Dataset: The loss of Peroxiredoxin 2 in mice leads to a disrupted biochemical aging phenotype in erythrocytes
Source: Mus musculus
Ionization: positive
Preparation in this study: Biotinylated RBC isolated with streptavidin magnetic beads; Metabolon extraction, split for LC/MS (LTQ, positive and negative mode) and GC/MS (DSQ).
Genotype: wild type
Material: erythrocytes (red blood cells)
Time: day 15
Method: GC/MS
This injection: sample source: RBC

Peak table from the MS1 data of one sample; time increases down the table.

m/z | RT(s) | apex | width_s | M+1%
267.0 | 190 | 7.2e4 | 1 | -
205.1 | 190 | 6.4e4 | 1 | -
104.8 | 190 | 6.2e4 | 2 | -
66.9 | 191 | 2.5e5 | 1 | -
52.1 | 191 | 2.4e5 | 1 | -
117.0 | 191 | 2.3e5 | 1 | -
145.1 | 191 | 2.3e5 | 1 | -
137.0 | 191 | 2.2e5 | 1 | -
79.1 | 191 | 2.1e5 | 1 | -
114.9 | 191 | 2.0e5 | 1 | -
103.0 | 191 | 1.8e5 | 1 | -
87.1 | 191 | 1.7e5 | 1 | -
51.1 | 191 | 1.6e5 | 2 | -
180.2 | 191 | 1.6e5 | 1 | -
65.1 | 191 | 1.6e5 | 1 | -
150.2 | 191 | 1.5e5 | 1 | -
98.1 | 191 | 1.2e5 | 2 | -
92.2 | 191 | 1.0e5 | 1 | -
53.0 | 191 | 9.8e4 | 2 | -
122.9 | 191 | 8.8e4 | 1 | -
137.9 | 191 | 7.0e4 | 1 | -
139.1 | 191 | 1.1e5 | 2 | -
182.5 | 191 | 1.1e5 | 1 | -
119.2 | 191 | 9.7e4 | 5 | -
83.2 | 191 | 7.8e4 | 3 | -
60.1 | 191 | 1.7e5 | 1 | -
88.0 | 191 | 1.6e5 | 2 | -
119.6 | 192 | 1.3e5 | 1 | -
283.1 | 192 | 7.9e4 | 1 | 25
221.1 | 192 | 6.2e4 | 2 | 26
206.5 | 193 | 1.2e5 | 2 | -
78.8 | 193 | 5.9e4 | 6 | -
209.3 | 194 | 8.5e4 | 2 | 22
145.9 | 194 | 1.0e5 | 2 | -
186.4 | 194 | 7.6e4 | 3 | -
281.3 | 194 | 1.9e5 | 4 | -
50.4 | 195 | 8.8e4 | 2 | -
282.2 | 195 | 8.4e4 | 2 | -
96.1 | 195 | 9.6e4 | 2 | -
280.6 | 196 | 7.9e4 | 5 | -
79.0 | 196 | 9.8e4 | 3 | -
149.0 | 196 | 2.0e5 | 2 | -
135.2 | 196 | 7.9e4 | 1 | -
158.3 | 197 | 9.5e4 | 2 | -
93.0 | 197 | 2.6e5 | 1 | -
95.0 | 197 | 2.2e5 | 1 | -
146.3 | 197 | 1.0e5 | 4 | -
63.0 | 197 | 8.6e4 | 4 | -
157.9 | 197 | 8.0e4 | 2 | -
83.1 | 197 | 6.5e4 | 2 | -
117.0 | 197 | 2.0e5 | 1 | -
152.4 | 197 | 8.0e4 | 1 | -
61.1 | 197 | 7.1e4 | 2 | -
54.1 | 197 | 6.7e4 | 4 | -
55.2 | 198 | 1.9e5 | 2 | -
145.0 | 198 | 1.4e5 | 2 | -
145.8 | 198 | 1.2e5 | 2 | -
114.2 | 198 | 1.0e5 | 2 | -
115.1 | 198 | 8.1e4 | 3 | -
116.1 | 198 | 1.5e5 | 2 | -
209.1 | 198 | 1.4e5 | 6 | -
194.2 | 198 | 6.8e4 | 5 | -
88.2 | 198 | 1.9e5 | 2 | -
133.2 | 198 | 1.8e5 | 3 | -
196.1 | 198 | 1.5e5 | 2 | -
119.8 | 198 | 1.3e5 | 4 | -
205.1 | 198 | 1.1e5 | 2 | -
203.3 | 198 | 7.7e4 | 2 | -
87.3 | 199 | 1.2e5 | 1 | -
85.7 | 199 | 7.8e4 | 1 | -
221.2 | 199 | 6.1e4 | 4 | 25
170.2 | 199 | 8.7e4 | 2 | -
206.0 | 199 | 7.8e4 | 2 | -
267.1 | 200 | 6.8e4 | 1 | -
99.0 | 201 | 1.4e5 | 1 | -
104.1 | 201 | 9.7e4 | 2 | -
142.1 | 201 | 8.7e4 | 1 | -
95.2 | 202 | 6.8e4 | 1 | -
92.7 | 202 | 6.2e4 | 2 | -
86.3 | 202 | 2.6e5 | 1 | -
52.1 | 202 | 1.8e5 | 1 | -
66.9 | 202 | 1.5e5 | 1 | -
97.9 | 202 | 6.1e4 | 2 | -
113.1 | 202 | 2.4e5 | 1 | -
133.1 | 202 | 2.0e5 | 1 | -
117.1 | 202 | 1.7e5 | 1 | -
205.2 | 202 | 1.1e5 | 2 | -
79.2 | 202 | 7.1e4 | 2 | -
120.6 | 203 | 1.0e5 | 1 | -
169.3 | 203 | 1.1e5 | 1 | -
200.2 | 203 | 1.0e5 | 2 | -
194.2 | 203 | 9.4e4 | 2 | -
119.4 | 203 | 1.1e5 | 3 | -
50.4 | 203 | 6.9e4 | 3 | -
85.1 | 203 | 2.5e5 | 2 | -
84.1 | 203 | 1.5e5 | 2 | -
96.1 | 203 | 8.0e4 | 4 | -
156.5 | 204 | 1.7e5 | 1 | -
191.2 | 204 | 1.7e5 | 3 | -
127.9 | 204 | 1.2e5 | 1 | -
237.2 | 204 | 9.9e4 | 1 | -
142.6 | 205 | 2.5e5 | 3 | -
129.8 | 205 | 2.3e5 | 2 | -
65.0 | 205 | 2.0e5 | 2 | -
99.1 | 205 | 1.8e5 | 1 | -
53.1 | 205 | 1.5e5 | 1 | -
67.2 | 205 | 1.5e5 | 2 | -
114.2 | 205 | 1.5e5 | 1 | -
189.0 | 205 | 1.3e5 | 2 | -
98.2 | 205 | 1.1e5 | 2 | -
140.6 | 205 | 9.3e4 | 1 | -
88.1 | 205 | 8.0e4 | 2 | -
157.4 | 205 | 2.4e5 | 2 | -
282.1 | 205 | 1.3e5 | 2 | -
267.1 | 206 | 9.8e4 | 1 | -
267.9 | 206 | 8.7e4 | 1 | -
206.4 | 206 | 7.6e4 | 4 | -
102.1 | 207 | 1.8e5 | 1 | -
129.0 | 207 | 1.6e5 | 2 | -
60.1 | 207 | 8.2e4 | 1 | -
93.1 | 207 | 7.9e4 | 6 | -
51.1 | 207 | 7.5e4 | 2 | -
63.2 | 207 | 6.1e4 | 2 | -
128.0 | 207 | 1.1e5 | 1 | -
282.1 | 207 | 9.2e4 | 2 | -
206.6 | 209 | 2.3e5 | 1 | -
158.5 | 209 | 7.5e4 | 1 | -
97.5 | 209 | 9.1e4 | 1 | -
158.1 | 210 | 2.8e5 | 2 | -
191.1 | 210 | 2.2e5 | 2 | -
79.3 | 210 | 2.1e5 | 2 | -
169.7 | 210 | 1.1e5 | 2 | -
96.1 | 210 | 1.0e5 | 2 | -
128.1 | 210 | 8.1e4 | 2 | -
50.4 | 210 | 6.0e4 | 2 | -
190.3 | 210 | 2.2e5 | 1 | -
103.0 | 210 | 2.0e5 | 1 | -
132.2 | 210 | 1.9e5 | 1 | -
118.1 | 210 | 1.5e5 | 1 | -
170.5 | 210 | 1.5e5 | 2 | -
78.1 | 210 | 1.2e5 | 2 | -
128.5 | 210 | 1.1e5 | 2 | -
104.2 | 210 | 9.6e4 | 1 | -
119.1 | 210 | 9.4e4 | 5 | -
159.0 | 210 | 8.5e4 | 2 | -
148.8 | 210 | 6.4e4 | 5 | -
83.2 | 210 | 6.0e4 | 1 | -
129.2 | 210 | 2.3e5 | 2 | -
98.2 | 210 | 2.1e5 | 1 | -
206.2 | 210 | 1.2e5 | 2 | -
96.4 | 210 | 9.1e4 | 3 | -
97.1 | 210 | 7.5e4 | 2 | -
237.1 | 210 | 1.3e5 | 1 | -
51.1 | 211 | 1.2e5 | 1 | -
95.6 | 211 | 6.2e4 | 2 | -
68.1 | 211 | 2.5e5 | 1 | -
52.1 | 211 | 1.5e5 | 1 | -
53.1 | 211 | 1.3e5 | 2 | -
67.2 | 211 | 1.3e5 | 1 | -
111.1 | 211 | 1.3e5 | 1 | -
194.2 | 212 | 6.5e4 | 1 | -
178.1 | 212 | 2.2e5 | 1 | 15
190.1 | 212 | 6.1e4 | 1 | -
78.0 | 213 | 1.8e5 | 2 | -
63.1 | 213 | 1.2e5 | 1 | -
169.1 | 213 | 8.6e4 | 2 | -
78.9 | 213 | 7.2e4 | 3 | -
111.1 | 213 | 9.9e4 | 2 | -
186.1 | 213 | 8.0e4 | 1 | -
154.1 | 213 | 7.6e4 | 1 | -
78.2 | 213 | 1.5e5 | 3 | -
97.1 | 213 | 1.3e5 | 2 | -
52.2 | 213 | 7.1e4 | 2 | -
139.4 | 213 | 6.3e4 | 2 | -
113.2 | 213 | 2.4e5 | 1 | -
67.1 | 213 | 1.5e5 | 2 | -
81.6 | 213 | 8.2e4 | 2 | -
50.4 | 213 | 6.1e4 | 2 | -
155.3 | 214 | 2.5e5 | 2 | -
129.1 | 214 | 2.4e5 | 1 | -
154.9 | 214 | 1.8e5 | 3 | -
112.2 | 214 | 1.6e5 | 1 | -
82.1 | 214 | 1.1e5 | 2 | -
88.1 | 214 | 1.1e5 | 1 | -
83.1 | 214 | 1.1e5 | 2 | -
116.9 | 214 | 9.4e4 | 2 | -
51.1 | 214 | 8.9e4 | 2 | -
138.9 | 214 | 8.5e4 | 1 | -
190.4 | 214 | 8.2e4 | 1 | -
126.1 | 214 | 7.8e4 | 1 | -
125.3 | 214 | 6.4e4 | 2 | -
267.0 | 214 | 6.3e4 | 3 | -
79.3 | 214 | 6.1e4 | 2 | -
81.0 | 214 | 6.1e4 | 1 | -
127.4 | 214 | 9.0e4 | 1 | -
90.9 | 215 | 7.4e4 | 2 | -
282.1 | 215 | 8.1e4 | 7 | -
60.1 | 216 | 1.1e5 | 1 | -
88.2 | 216 | 7.2e4 | 1 | -
163.2 | 216 | 6.4e4 | 1 | -
